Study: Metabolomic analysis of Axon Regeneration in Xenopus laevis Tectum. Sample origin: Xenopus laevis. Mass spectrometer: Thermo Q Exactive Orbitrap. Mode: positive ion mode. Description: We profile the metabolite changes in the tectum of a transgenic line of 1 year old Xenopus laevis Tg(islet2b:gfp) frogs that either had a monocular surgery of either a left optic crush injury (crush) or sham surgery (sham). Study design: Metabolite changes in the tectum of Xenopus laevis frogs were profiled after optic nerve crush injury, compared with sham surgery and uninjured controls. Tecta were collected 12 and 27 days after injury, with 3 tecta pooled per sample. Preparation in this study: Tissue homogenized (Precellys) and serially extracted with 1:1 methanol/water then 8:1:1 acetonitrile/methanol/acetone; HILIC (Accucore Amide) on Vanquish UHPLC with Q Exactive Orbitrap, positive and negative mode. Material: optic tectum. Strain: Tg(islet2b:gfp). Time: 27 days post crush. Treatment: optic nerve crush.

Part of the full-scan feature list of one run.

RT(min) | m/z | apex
1.62 | 356.315 | 7.3e4
1.62 | 258.278 | 7.3e4
1.62 | 271.274 | 7.2e4
1.62 | 268.211 | 7.2e4
1.62 | 625.390 | 7.2e4
1.62 | 440.357 | 7.2e4
1.62 | 424.362 | 7.2e4
1.62 | 414.214 | 7.1e4
1.63 | 473.305 | 8.2e4
1.63 | 517.331 | 8.1e4
1.84 | 604.352 | 7.0e5
1.84 | 648.379 | 6.6e5
1.84 | 198.097 | 6.3e5
1.84 | 81.045 | 6.3e5
1.84 | 346.310 | 6.2e5
1.84 | 569.313 | 6.0e5
1.84 | 629.313 | 6.0e5
1.84 | 180.059 | 5.9e5
1.84 | 139.123 | 5.9e5
1.84 | 532.383 | 5.9e5
1.84 | 69.045 | 5.9e5
1.84 | 352.182 | 5.8e5
1.84 | 576.409 | 5.8e5
1.84 | 566.344 | 5.4e5
1.84 | 560.326 | 5.3e5
1.84 | 610.370 | 5.3e5
1.84 | 132.003 | 5.3e5
1.84 | 620.435 | 5.1e5
1.84 | 277.104 | 5.0e5
1.84 | 324.150 | 5.0e5
1.84 | 692.405 | 4.9e5
1.84 | 488.357 | 4.7e5
1.84 | 133.076 | 4.7e5
1.84 | 155.144 | 4.6e5
1.84 | 123.079 | 4.4e5
1.84 | 144.982 | 4.3e5
1.84 | 141.138 | 4.2e5
1.84 | 208.118 | 3.9e5
1.84 | 318.279 | 3.9e5
1.84 | 654.396 | 3.8e5
1.84 | 328.232 | 3.6e5
1.84 | 337.146 | 3.6e5
1.84 | 195.122 | 3.5e5
1.84 | 100.112 | 3.5e5
1.84 | 553.313 | 3.4e5
1.84 | 146.019 | 3.4e5
1.84 | 522.318 | 3.3e5
1.84 | 215.125 | 3.2e5
1.84 | 314.305 | 3.1e5
1.84 | 664.461 | 3.1e5
1.84 | 631.300 | 3.1e5
1.84 | 212.149 | 3.1e5
1.84 | 609.308 | 3.0e5
1.84 | 130.159 | 3.0e5
1.84 | 698.423 | 2.9e5
1.84 | 669.308 | 2.9e5
1.84 | 111.092 | 2.9e5
1.84 | 493.312 | 2.9e5
1.84 | 444.331 | 2.8e5
1.84 | 119.118 | 2.8e5
1.84 | 233.078 | 2.7e5
1.84 | 239.148 | 2.7e5
1.84 | 625.282 | 2.7e5
1.84 | 516.301 | 2.6e5
1.84 | 393.285 | 2.5e5
1.84 | 313.198 | 2.5e5
1.84 | 565.282 | 2.5e5
1.84 | 543.247 | 2.4e5
1.84 | 331.208 | 2.4e5
1.84 | 348.325 | 2.4e5
1.84 | 139.050 | 2.4e5
1.84 | 240.180 | 2.3e5
1.84 | 372.258 | 2.3e5
1.84 | 675.326 | 2.3e5
1.84 | 478.292 | 2.2e5
1.84 | 653.334 | 2.1e5
1.84 | 713.334 | 2.1e5
1.84 | 421.316 | 2.1e5
1.84 | 313.321 | 2.0e5
1.84 | 449.286 | 2.0e5
1.84 | 366.291 | 2.0e5
1.84 | 685.391 | 2.0e5
1.84 | 251.185 | 2.0e5
1.84 | 308.242 | 1.9e5
1.84 | 196.206 | 1.9e5
1.84 | 173.078 | 1.9e5
1.84 | 140.068 | 1.9e5
1.84 | 581.256 | 1.9e5
1.84 | 708.488 | 1.9e5
1.84 | 702.499 | 1.9e5
1.84 | 158.154 | 1.9e5
1.84 | 521.256 | 1.8e5
1.84 | 527.274 | 1.8e5
1.84 | 81.988 | 1.7e5
1.84 | 268.211 | 1.7e5
1.84 | 338.260 | 1.7e5
1.84 | 537.339 | 1.7e5
1.84 | 330.315 | 1.7e5
1.84 | 746.525 | 1.6e5
1.84 | 416.284 | 1.6e5
1.84 | 719.352 | 1.6e5
1.84 | 114.128 | 1.6e5
1.84 | 285.290 | 1.6e5
1.84 | 285.328 | 1.6e5
1.84 | 472.274 | 1.5e5
1.84 | 271.274 | 1.5e5
1.84 | 742.449 | 1.5e5
1.84 | 483.247 | 1.5e5
1.84 | 148.097 | 1.5e5
1.84 | 465.260 | 1.5e5
1.84 | 697.360 | 1.5e5
1.84 | 658.472 | 1.5e5
1.84 | 790.551 | 1.4e5
1.84 | 195.149 | 1.4e5
1.84 | 460.310 | 1.4e5
1.84 | 302.284 | 1.4e5
1.84 | 270.315 | 1.4e5
1.84 | 108.081 | 1.4e5
1.84 | 299.305 | 1.4e5
1.84 | 97.076 | 1.4e5
1.84 | 571.300 | 1.4e5
1.84 | 499.221 | 1.4e5
1.84 | 240.967 | 1.3e5
1.84 | 374.341 | 1.3e5
1.84 | 723.428 | 1.3e5
1.84 | 504.337 | 1.3e5
1.84 | 460.268 | 1.3e5
1.84 | 440.409 | 1.3e5
1.84 | 303.141 | 1.3e5
1.84 | 581.365 | 1.3e5
1.84 | 752.514 | 1.2e5
1.84 | 255.156 | 1.2e5
1.84 | 101.108 | 1.2e5
1.84 | 186.185 | 1.2e5
1.84 | 122.096 | 1.2e5
1.84 | 228.232 | 1.2e5
1.84 | 786.475 | 1.2e5
1.84 | 438.378 | 1.1e5
1.84 | 258.279 | 1.1e5
1.84 | 123.055 | 1.1e5
1.84 | 434.266 | 1.1e5
1.84 | 614.343 | 1.1e5
1.84 | 342.211 | 1.1e5
1.84 | 625.391 | 1.1e5
1.84 | 614.446 | 1.1e5
1.84 | 537.230 | 1.1e5
1.84 | 729.417 | 1.1e5
1.84 | 144.138 | 1.1e5
1.84 | 548.363 | 1.1e5
1.84 | 472.362 | 1.1e5
1.84 | 526.430 | 1.1e5
1.84 | 150.128 | 1.1e5
1.84 | 342.101 | 1.0e5
1.84 | 439.221 | 1.0e5
1.84 | 592.389 | 1.0e5
1.84 | 222.170 | 1.0e5
1.84 | 202.180 | 1.0e5
1.84 | 615.326 | 1.0e5
1.84 | 156.042 | 9.7e4
1.84 | 71.082 | 9.7e4
1.84 | 136.112 | 9.6e4
1.84 | 482.404 | 9.6e4
1.84 | 477.230 | 9.3e4
1.84 | 165.138 | 9.1e4
1.84 | 214.216 | 9.1e4
1.84 | 516.388 | 9.0e4
1.84 | 443.333 | 9.0e4
1.84 | 141.102 | 8.9e4
1.84 | 506.323 | 8.9e4
1.84 | 394.352 | 8.9e4
1.84 | 252.144 | 8.8e4
1.84 | 120.081 | 8.7e4
1.84 | 480.289 | 8.6e4
1.84 | 250.201 | 8.6e4
1.84 | 210.133 | 8.5e4
1.84 | 483.164 | 8.5e4
1.84 | 386.238 | 8.5e4
1.84 | 400.305 | 8.3e4
1.84 | 155.154 | 8.3e4
1.84 | 226.951 | 8.3e4
1.84 | 425.286 | 8.1e4
1.84 | 449.348 | 8.0e4
1.84 | 289.141 | 8.0e4
1.84 | 259.115 | 7.9e4
1.84 | 495.089 | 7.9e4
1.84 | 414.215 | 7.8e4
1.84 | 454.373 | 7.8e4
1.84 | 296.243 | 7.7e4
1.84 | 556.440 | 7.6e4
1.84 | 498.399 | 7.5e4
1.84 | 429.318 | 7.4e4
1.84 | 878.602 | 7.4e4
1.84 | 128.143 | 7.4e4
1.84 | 117.102 | 7.3e4
1.84 | 319.115 | 7.2e4
1.84 | 430.264 | 7.2e4
1.84 | 368.289 | 7.1e4
1.84 | 834.577 | 7.1e4
1.86 | 228.268 | 6.6e5
1.86 | 132.102 | 6.3e5
